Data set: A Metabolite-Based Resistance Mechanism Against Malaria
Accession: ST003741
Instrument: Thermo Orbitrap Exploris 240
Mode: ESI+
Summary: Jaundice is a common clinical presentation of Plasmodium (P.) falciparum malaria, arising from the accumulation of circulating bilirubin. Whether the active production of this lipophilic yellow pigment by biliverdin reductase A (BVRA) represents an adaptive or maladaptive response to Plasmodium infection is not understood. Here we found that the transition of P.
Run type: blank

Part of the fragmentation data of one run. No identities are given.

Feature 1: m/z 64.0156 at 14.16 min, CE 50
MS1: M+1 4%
43.385:1000|62.365:791

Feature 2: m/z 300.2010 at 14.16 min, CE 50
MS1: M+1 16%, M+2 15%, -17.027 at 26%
98.681:1000|55.098:960|59.448:940|57.009:928

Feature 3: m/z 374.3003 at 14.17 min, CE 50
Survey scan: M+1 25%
252.659:1000|79.190:978|71.309:953|79.261:932|59.758:919|123.483:895|83.311:881|73.860:841|71.466:829|56.931:823

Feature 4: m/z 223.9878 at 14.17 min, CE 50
94.698:1000|52.459:807|208.643:794|158.754:750

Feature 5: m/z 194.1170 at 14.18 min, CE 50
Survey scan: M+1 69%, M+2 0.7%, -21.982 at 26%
135.044:1000|194.117:589|58.065:280|107.049:206

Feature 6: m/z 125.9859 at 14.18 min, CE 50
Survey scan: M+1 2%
84.959:1000|98.138:489|44.708:454|49.703:423|55.208:421|43.582:400|49.102:400

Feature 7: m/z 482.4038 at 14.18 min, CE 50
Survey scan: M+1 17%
55.789:1000|89.060:925|111.722:916|90.178:850|124.930:850|101.307:802|61.833:781

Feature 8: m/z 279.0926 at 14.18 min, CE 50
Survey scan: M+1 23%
279.094:1000|87.632:719|201.047:679|99.776:617|133.598:589|167.219:587|176.010:568|81.390:565

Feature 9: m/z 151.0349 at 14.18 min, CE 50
45.033:1000|45.108:188|71.329:185

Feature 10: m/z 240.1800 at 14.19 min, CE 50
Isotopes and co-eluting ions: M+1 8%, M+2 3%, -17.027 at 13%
95.260:1000|62.875:864

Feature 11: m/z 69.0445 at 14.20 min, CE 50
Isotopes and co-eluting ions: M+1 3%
69.045:1000|65.349:129|56.198:125|52.056:98|47.367:97|60.141:89

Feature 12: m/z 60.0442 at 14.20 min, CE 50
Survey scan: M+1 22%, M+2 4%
60.044:1000|43.018:373|42.034:18

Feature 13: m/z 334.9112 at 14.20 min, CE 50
191.830:1000|103.614:896|81.835:811|215.617:808|84.270:765|61.071:738

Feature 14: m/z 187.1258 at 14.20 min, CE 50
119.975:1000|118.968:534|79.774:234|87.731:222|114.370:216

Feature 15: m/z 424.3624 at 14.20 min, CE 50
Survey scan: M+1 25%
172.674:1000|94.525:943|52.410:831|89.833:829|266.285:803|83.751:791

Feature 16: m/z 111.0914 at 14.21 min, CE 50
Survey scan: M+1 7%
111.092:1000|70.065:224

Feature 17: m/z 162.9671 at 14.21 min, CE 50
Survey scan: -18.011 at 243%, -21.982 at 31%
73.433:1000|57.598:923|128.247:882|107.934:858|44.962:847|41.429:824|78.348:817|84.124:796|106.304:786|63.355:776

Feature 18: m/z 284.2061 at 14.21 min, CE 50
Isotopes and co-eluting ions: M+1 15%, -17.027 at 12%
148.969:1000|64.431:903|238.411:868|112.038:853

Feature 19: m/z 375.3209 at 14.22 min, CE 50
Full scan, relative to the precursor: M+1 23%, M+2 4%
59.397:1000|100.773:995|273.848:928|58.465:881|60.334:854|116.821:838

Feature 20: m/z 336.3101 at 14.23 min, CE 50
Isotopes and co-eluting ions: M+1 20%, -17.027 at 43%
82.074:1000|244.015:974|86.018:950|297.745:889|266.024:872

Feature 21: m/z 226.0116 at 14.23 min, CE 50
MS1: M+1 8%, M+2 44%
142.464:1000|131.974:995|87.034:988|59.863:973|80.416:945

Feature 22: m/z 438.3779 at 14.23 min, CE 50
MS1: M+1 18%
54.932:1000|54.613:985|50.388:941|249.259:868|272.602:828

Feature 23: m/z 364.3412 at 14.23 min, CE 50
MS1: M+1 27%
231.523:1000|160.096:988|67.802:917|67.506:896|51.686:879|85.223:849|118.683:791

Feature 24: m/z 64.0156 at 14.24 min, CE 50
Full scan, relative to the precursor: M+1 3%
45.914:1000|49.419:932|47.733:883|55.604:853

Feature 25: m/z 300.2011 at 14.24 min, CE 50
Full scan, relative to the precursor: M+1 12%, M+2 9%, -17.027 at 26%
125.212:1000|250.205:883|60.748:880|59.510:789

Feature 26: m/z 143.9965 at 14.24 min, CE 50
72.081:1000|65.700:471|48.683:455|46.687:448|75.354:448|48.048:408

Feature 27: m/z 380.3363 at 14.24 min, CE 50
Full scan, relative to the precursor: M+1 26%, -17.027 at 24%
160.976:1000|210.486:976|68.760:898|51.655:793

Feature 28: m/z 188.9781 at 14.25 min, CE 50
141.391:1000|72.711:887|54.898:880|70.857:809|53.365:757|83.642:740|46.203:729

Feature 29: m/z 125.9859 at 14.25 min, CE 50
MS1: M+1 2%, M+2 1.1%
84.960:1000|108.045:777|42.712:647|47.648:633|48.631:632

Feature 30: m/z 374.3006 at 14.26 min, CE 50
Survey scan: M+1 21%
93.580:1000|73.226:967|93.345:929|56.402:907|76.618:892|260.205:886|183.054:852|61.590:845|107.856:812|63.587:805
